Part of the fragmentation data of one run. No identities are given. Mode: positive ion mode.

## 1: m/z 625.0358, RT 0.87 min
(477.9900, 44)
(540.0063, 115)
(622.0290, 1000)
(623.0319, 179)

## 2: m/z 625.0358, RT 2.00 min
(477.9899, 46)
(540.0065, 115)
(622.0294, 1000)
(623.0325, 176)

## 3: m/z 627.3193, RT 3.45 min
(477.9959, 49)
(480.0034, 47)
(542.0080, 120)
(560.0222, 55)
(622.0305, 58)
(623.0366, 73)
(624.0338, 1000)
(625.0393, 205)
(627.3188, 683)

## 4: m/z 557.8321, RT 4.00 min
(89.0601, 295)
(124.0821, 227)
(133.0861, 1000)
(134.0872, 244)
(144.0783, 307)
(155.0982, 232)
(166.0899, 272)
(177.1127, 471)
(188.1028, 446)
(556.2732, 295)

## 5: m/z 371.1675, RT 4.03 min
(58.9643, 82)
(276.4850, 114)
(297.4884, 266)
(298.4811, 58)
(306.4951, 56)
(371.1679, 1000)

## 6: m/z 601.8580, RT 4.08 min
(89.0598, 488)
(124.0808, 235)
(133.0858, 1000)
(144.0773, 443)
(177.1128, 509)

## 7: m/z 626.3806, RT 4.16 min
(541.0103, 101)
(559.0182, 47)
(623.0309, 1000)
(624.0341, 305)

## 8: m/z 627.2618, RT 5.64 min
(185.1316, 220)
(245.1527, 76)
(387.1763, 73)
(507.2219, 182)
(542.0168, 97)
(567.2388, 429)
(568.2456, 127)
(624.0344, 1000)
(625.0350, 141)
(627.2630, 501)

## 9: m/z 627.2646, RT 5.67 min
(185.1329, 81)
(447.2010, 63)
(507.2211, 111)
(508.2231, 61)
(542.0102, 104)
(567.2510, 102)
(623.0241, 94)
(624.0344, 1000)
(625.0333, 161)
(627.2650, 252)

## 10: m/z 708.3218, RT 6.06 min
(266.1909, 227)
(267.1942, 39)
(408.2122, 45)
(468.2321, 45)
(528.2444, 55)
(588.2785, 116)
(589.2792, 34)
(648.2991, 338)
(649.3032, 133)
(708.3189, 1000)

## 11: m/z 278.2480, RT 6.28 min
(81.0730, 46)
(109.0512, 110)
(122.0575, 39)
(278.2480, 1000)

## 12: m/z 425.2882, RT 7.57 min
(239.0480, 28)
(281.1417, 29)
(331.2151, 38)
(365.1924, 79)
(423.3052, 36)
(425.2867, 1000)

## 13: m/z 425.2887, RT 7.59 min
(337.2083, 48)
(339.2238, 97)
(355.2142, 92)
(357.2288, 77)
(373.2215, 65)
(423.3107, 110)
(425.2880, 1000)

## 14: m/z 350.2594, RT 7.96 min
(112.0283, 137)
(131.0016, 248)
(149.0120, 268)
(167.0241, 146)
(223.0483, 187)
(295.1969, 110)
(313.2053, 562)
(314.2069, 122)
(331.2154, 1000)
(332.2198, 154)

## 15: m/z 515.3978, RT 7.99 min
(112.0283, 310)
(149.0128, 169)
(223.0483, 346)
(231.1433, 736)
(313.2061, 200)
(331.2172, 750)
(332.2219, 133)
(350.2580, 1000)
(350.7621, 467)
(387.2440, 473)

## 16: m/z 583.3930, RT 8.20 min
(389.2562, 34)
(558.0186, 33)
(581.3588, 39)
(583.3951, 1000)

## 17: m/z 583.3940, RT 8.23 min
(447.3005, 22)
(505.3350, 21)
(558.0225, 36)
(583.3945, 1000)

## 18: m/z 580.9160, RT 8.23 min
(389.2543, 1000)
(579.3752, 440)

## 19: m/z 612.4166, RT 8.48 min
(609.3471, 34)
(612.4166, 1000)

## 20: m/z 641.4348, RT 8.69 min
(283.2654, 55)
(641.4349, 1000)

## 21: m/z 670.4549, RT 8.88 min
(283.2624, 33)
(311.2950, 30)
(563.3823, 39)
(670.4559, 1000)

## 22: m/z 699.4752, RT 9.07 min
(699.3765, 50)
(699.4791, 1000)

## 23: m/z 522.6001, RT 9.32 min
(522.5981, 1000)

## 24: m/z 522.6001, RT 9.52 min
(298.3475, 45)
(522.5983, 1000)

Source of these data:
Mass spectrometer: impact
Method: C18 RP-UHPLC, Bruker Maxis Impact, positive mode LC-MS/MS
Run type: blank
Repository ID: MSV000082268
